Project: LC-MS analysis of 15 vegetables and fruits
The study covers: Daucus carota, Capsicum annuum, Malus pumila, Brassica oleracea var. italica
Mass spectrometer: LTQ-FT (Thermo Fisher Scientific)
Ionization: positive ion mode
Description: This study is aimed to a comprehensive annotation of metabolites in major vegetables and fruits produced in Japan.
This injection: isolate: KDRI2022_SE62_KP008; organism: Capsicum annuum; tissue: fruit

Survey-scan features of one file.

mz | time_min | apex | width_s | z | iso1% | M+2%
676.596 | 51.41 | 6.4e4 | 48 | - | - | -
290.256 | 51.41 | 5.7e4 | 13 | - | - | -
521.149 | 51.44 | 1.8e5 | 24 | - | - | -
671.961 | 51.44 | 1.2e5 | 52 | - | - | -
829.261 | 51.44 | 1.2e5 | 26 | - | - | -
1317.595 | 51.44 | 9.9e4 | 24 | - | - | -
1030.352 | 51.44 | 9.7e4 | 18 | - | - | -
505.155 | 51.44 | 8.8e4 | 15 | - | - | -
687.535 | 51.44 | 8.7e4 | 10 | - | - | -
1339.795 | 51.44 | 8.0e4 | 10 | - | - | -
683.203 | 51.44 | 6.9e4 | 21 | - | - | -
273.097 | 51.44 | 6.4e4 | 18 | - | - | -
614.270 | 51.44 | 4.0e4 | 27 | - | - | -
1154.533 | 51.47 | 2.3e5 | 26 | - | - | -
377.108 | 51.47 | 1.8e5 | 41 | - | - | -
685.218 | 51.47 | 1.5e5 | 26 | - | - | -
457.148 | 51.47 | 6.6e4 | 10 | - | - | -
375.092 | 51.47 | 6.3e4 | 18 | - | - | -
397.124 | 51.47 | 6.0e4 | 8 | - | - | -
905.962 | 51.51 | 1.3e5 | 13 | - | - | -
324.208 | 51.51 | 4.1e4 | 80 | - | - | -
823.397 | 51.60 | 2.4e5 | 12 | - | - | -
487.166 | 51.60 | 2.3e5 | 11 | - | - | -
823.235 | 51.60 | 1.0e5 | 12 | - | - | -
301.216 | 51.60 | 8.7e4 | 45 | - | - | -
319.227 | 51.60 | 7.6e4 | 35 | - | - | -
651.234 | 51.66 | 1.5e5 | 18 | - | - | -
497.113 | 51.66 | 9.8e4 | 26 | - | - | -
839.202 | 51.66 | 9.6e4 | 18 | - | - | -
959.674 | 51.66 | 8.1e4 | 41 | - | - | -
482.283 | 51.66 | 6.8e4 | 24 | - | - | -
1381.082 | 51.66 | 6.7e4 | 21 | - | - | -
325.112 | 51.66 | 6.6e4 | 18 | - | - | -
841.116 | 51.66 | 6.6e4 | 18 | - | - | -
967.415 | 51.66 | 6.3e4 | 18 | - | - | -
1349.564 | 51.66 | 6.1e4 | 27 | - | - | -
797.290 | 51.66 | 5.9e4 | 21 | - | - | -
479.103 | 51.66 | 5.7e4 | 29 | - | - | -
776.443 | 51.71 | 2.4e5 | 18 | - | - | -
631.265 | 51.71 | 2.0e5 | 20 | - | - | -
1140.545 | 51.71 | 1.8e5 | 15 | 2 | 130 | -
613.360 | 51.71 | 1.4e5 | 20 | 1 | 45 | -
613.242 | 51.71 | 7.6e4 | 25 | - | - | -
433.295 | 51.71 | 5.8e4 | 18 | - | - | -
1124.115 | 51.71 | 5.7e4 | 15 | - | - | -
435.150 | 51.71 | 4.8e4 | 12 | - | - | -
436.310 | 51.71 | 4.7e4 | 14 | - | - | -
837.209 | 51.71 | 3.2e4 | 26 | - | - | -
635.244 | 51.75 | 2.4e5 | 24 | - | - | -
309.118 | 51.75 | 2.2e5 | 21 | - | - | -
845.415 | 51.75 | 2.0e5 | 21 | 1 | 35 | -
917.300 | 51.75 | 1.3e5 | 18 | - | - | -
1102.565 | 51.75 | 1.3e5 | 12 | 1 | 56 | -
981.523 | 51.75 | 1.3e5 | 15 | 2 | 124 | -
674.482 | 51.75 | 1.2e5 | 25 | - | - | -
272.245 | 51.75 | 1.2e5 | 18 | - | - | -
962.231 | 51.75 | 8.7e4 | 18 | - | - | -
931.372 | 51.75 | 6.3e4 | 32 | - | - | -
849.920 | 51.75 | 4.9e4 | 24 | - | - | -
481.279 | 51.79 | 2.5e5 | 18 | - | - | -
445.258 | 51.79 | 2.4e5 | 27 | 1 | 29 | -
1067.538 | 51.79 | 2.3e5 | 30 | 1 | 52 | -
909.399 | 51.79 | 2.1e5 | 30 | 1 | 49 | -
426.718 | 51.79 | 1.7e5 | 25 | 2 | 66 | -
855.361 | 51.79 | 1.6e5 | 27 | 1 | 44 | -
1068.526 | 51.79 | 1.4e5 | 18 | - | - | -
1085.540 | 51.79 | 1.2e5 | 12 | - | - | -
446.151 | 51.79 | 9.6e4 | 30 | - | - | -
861.406 | 51.79 | 7.2e4 | 10 | - | - | -
893.399 | 51.79 | 5.9e4 | 22 | - | - | -
677.175 | 51.79 | 3.1e4 | 24 | - | - | -
935.493 | 51.85 | 1.4e5 | 25 | 2 | 92 | -
621.231 | 51.85 | 1.3e5 | 25 | 2 | 51 | -
607.311 | 51.85 | 7.7e4 | 44 | - | - | -
729.338 | 51.85 | 5.7e4 | 25 | - | - | -
678.370 | 51.85 | 4.8e4 | 28 | - | - | -
1221.688 | 51.91 | 1.2e5 | 16 | - | - | -
729.326 | 51.91 | 5.4e4 | 37 | - | - | -
611.334 | 51.91 | 2.7e4 | 16 | - | - | -
494.259 | 51.97 | 1.6e5 | 13 | - | - | -
1037.438 | 51.97 | 6.2e4 | 16 | - | - | -
754.221 | 51.97 | 3.4e4 | 25 | - | - | -
737.373 | 51.97 | 3.3e4 | 19 | - | - | -
1132.546 | 52.02 | 1.9e5 | 19 | 2 | 123 | -
900.499 | 52.02 | 7.7e4 | 13 | 1 | 48 | -
915.285 | 52.07 | 1.7e5 | 23 | 1 | 37 | -
776.321 | 52.07 | 1.5e5 | 26 | - | - | -
1043.620 | 52.07 | 7.7e4 | 21 | 1 | 58 | -
1041.594 | 52.13 | 9.7e4 | 20 | - | - | -
770.435 | 52.13 | 9.3e4 | 12 | - | - | -
1051.005 | 52.13 | 8.7e4 | 18 | 2 | 118 | -
718.980 | 52.13 | 7.4e4 | 9 | - | - | -
879.565 | 52.13 | 6.5e4 | 18 | - | - | -
713.652 | 52.13 | 4.8e4 | 27 | 3 | 91 | -
1078.476 | 52.13 | 4.6e4 | 14 | - | - | -
1217.581 | 52.17 | 1.7e5 | 13 | 1 | 60 | -
1062.001 | 52.17 | 1.7e5 | 27 | 2 | 86 | -
621.223 | 52.17 | 1.5e5 | 11 | 1 | 22 | -
1134.569 | 52.17 | 1.5e5 | 18 | 1 | 48 | -
767.284 | 52.17 | 1.2e5 | 11 | - | - | -
1069.984 | 52.17 | 9.9e4 | 23 | 2 | 110 | -
1071.511 | 52.17 | 7.0e4 | 11 | - | - | -
1364.780 | 52.17 | 5.7e4 | 20 | 1 | 77 | -
719.642 | 52.17 | 4.8e4 | 17 | - | - | -
579.357 | 52.17 | 2.1e4 | 14 | - | - | -
635.238 | 52.22 | 2.5e5 | 16 | 1 | 36 | -
741.406 | 52.22 | 2.1e5 | 13 | 1 | 41 | -
1083.524 | 52.22 | 2.0e5 | 13 | 1 | 61 | 46
489.181 | 52.22 | 1.3e5 | 20 | - | - | -
595.348 | 52.22 | 1.2e5 | 13 | - | - | -
1100.549 | 52.22 | 1.1e5 | 13 | 1 | 52 | -
982.028 | 52.22 | 9.6e4 | 18 | - | - | -
982.544 | 52.22 | 5.8e4 | 19 | - | - | -
779.274 | 52.22 | 3.9e4 | 14 | - | - | -
249.206 | 52.22 | 3.2e4 | 53 | - | - | -
1213.068 | 52.26 | 1.2e5 | 7 | 1 | 30 | -
1057.610 | 52.26 | 7.3e4 | 17 | - | - | -
1420.608 | 52.26 | 5.9e4 | 14 | - | - | -
471.144 | 52.26 | 5.9e4 | 9 | - | - | -
768.393 | 52.30 | 1.4e5 | 11 | - | - | -
627.337 | 52.30 | 5.3e4 | 23 | - | - | -
645.348 | 52.30 | 4.7e4 | 12 | - | - | -
807.400 | 52.34 | 1.7e5 | 12 | 1 | 44 | -
1075.625 | 52.34 | 1.3e5 | 20 | 1 | 59 | -
465.284 | 52.34 | 4.9e4 | 24 | - | - | -
504.204 | 52.34 | 4.4e4 | 10 | - | - | -
1003.414 | 52.34 | 2.7e4 | 25 | - | - | -
505.177 | 52.38 | 2.2e5 | 18 | - | - | -
1087.690 | 52.38 | 1.2e5 | 10 | - | - | -
512.191 | 52.38 | 1.0e5 | 12 | 2 | 42 | -
325.114 | 52.38 | 9.9e4 | 18 | - | - | -
1089.551 | 52.38 | 9.1e4 | 27 | 2 | 113 | -
948.493 | 52.38 | 8.5e4 | 15 | - | - | -
1087.943 | 52.38 | 8.3e4 | 12 | - | - | -
303.232 | 52.38 | 7.3e4 | 14 | - | - | -
756.387 | 52.38 | 5.2e4 | 24 | - | - | -
707.223 | 52.38 | 4.2e4 | 13 | - | - | -
1438.619 | 52.41 | 1.8e5 | 15 | 1 | 85 | -
614.268 | 52.41 | 5.2e4 | 27 | - | - | -
1206.722 | 52.41 | 3.1e4 | 15 | - | - | -
841.114 | 52.46 | 3.6e4 | 13 | - | - | -
198.185 | 52.46 | 2.9e4 | 55 | - | - | -
880.572 | 52.46 | 2.8e4 | 15 | - | - | -
485.166 | 52.51 | 7.4e4 | 10 | - | - | -
827.469 | 52.51 | 5.0e4 | 11 | 2 | 111 | -
905.954 | 52.51 | 3.9e4 | 28 | - | - | -
252.196 | 52.51 | 3.0e4 | 11 | - | - | -
287.238 | 52.51 | 2.1e4 | 22 | - | - | -
676.353 | 52.55 | 5.2e4 | 11 | - | - | -
913.567 | 52.55 | 4.9e4 | 26 | - | - | -
945.951 | 52.55 | 4.7e4 | 8 | - | - | -
306.154 | 52.55 | 4.6e4 | 11 | - | - | -
1082.510 | 52.55 | 3.8e4 | 17 | - | - | -
1096.335 | 52.55 | 3.1e4 | 15 | - | - | -
743.420 | 52.59 | 2.5e5 | 14 | - | - | -
557.171 | 52.59 | 2.0e5 | 17 | - | - | -
1189.561 | 52.59 | 1.5e5 | 11 | - | - | -
1153.527 | 52.59 | 1.5e5 | 14 | 1 | 58 | -
1363.584 | 52.59 | 1.2e5 | 14 | - | - | -
323.112 | 52.59 | 1.2e5 | 11 | - | - | -
917.450 | 52.59 | 1.1e5 | 20 | 1 | 69 | -
436.217 | 52.59 | 1.0e5 | 17 | - | - | -
675.750 | 52.59 | 9.7e4 | 33 | - | - | -
1172.544 | 52.59 | 9.6e4 | 14 | - | - | -
446.150 | 52.59 | 8.8e4 | 32 | - | - | -
623.305 | 52.59 | 7.2e4 | 11 | - | - | -
305.101 | 52.59 | 5.7e4 | 11 | - | - | -
906.472 | 52.59 | 5.3e4 | 13 | - | - | -
419.190 | 52.59 | 5.0e4 | 11 | - | - | -
991.468 | 52.59 | 4.7e4 | 14 | - | - | -
938.969 | 52.59 | 4.4e4 | 14 | - | - | -
539.163 | 52.59 | 4.4e4 | 37 | - | - | -
521.148 | 52.59 | 4.1e4 | 6 | - | - | -
401.180 | 52.59 | 3.8e4 | 24 | - | - | -
293.123 | 52.59 | 3.6e4 | 12 | - | - | -
659.326 | 52.62 | 1.9e5 | 13 | 1 | 27 | -
895.559 | 52.62 | 1.2e5 | 17 | - | - | -
641.314 | 52.62 | 7.6e4 | 11 | - | - | -
1023.594 | 52.62 | 7.1e4 | 18 | - | - | -
771.386 | 52.62 | 6.7e4 | 15 | - | - | -
1489.751 | 52.62 | 5.5e4 | 11 | - | - | -
857.242 | 52.65 | 2.2e5 | 25 | 1 | 36 | -
729.332 | 52.65 | 2.1e5 | 15 | 1 | 41 | -
659.166 | 52.65 | 1.4e5 | 18 | - | - | -
762.355 | 52.65 | 1.3e5 | 18 | - | - | -
497.114 | 52.65 | 1.2e5 | 52 | - | - | -
231.050 | 52.65 | 8.7e4 | 18 | - | - | -
747.085 | 52.65 | 8.7e4 | 39 | - | - | -
962.259 | 52.65 | 8.6e4 | 16 | - | - | -
1095.336 | 52.65 | 8.5e4 | 26 | - | - | -
479.103 | 52.65 | 8.1e4 | 13 | - | - | -
677.176 | 52.65 | 7.3e4 | 46 | - | - | -
541.175 | 52.65 | 6.2e4 | 13 | - | - | -
964.320 | 52.65 | 5.3e4 | 15 | 2 | 132 | -
531.260 | 52.65 | 4.7e4 | 11 | - | - | -
874.381 | 52.65 | 3.5e4 | 16 | - | - | -
319.226 | 52.69 | 2.4e5 | 13 | - | - | -
290.087 | 52.69 | 2.4e5 | 18 | - | - | -
891.386 | 52.69 | 2.2e5 | 13 | 1 | 43 | -
1059.488 | 52.69 | 1.5e5 | 12 | - | - | -
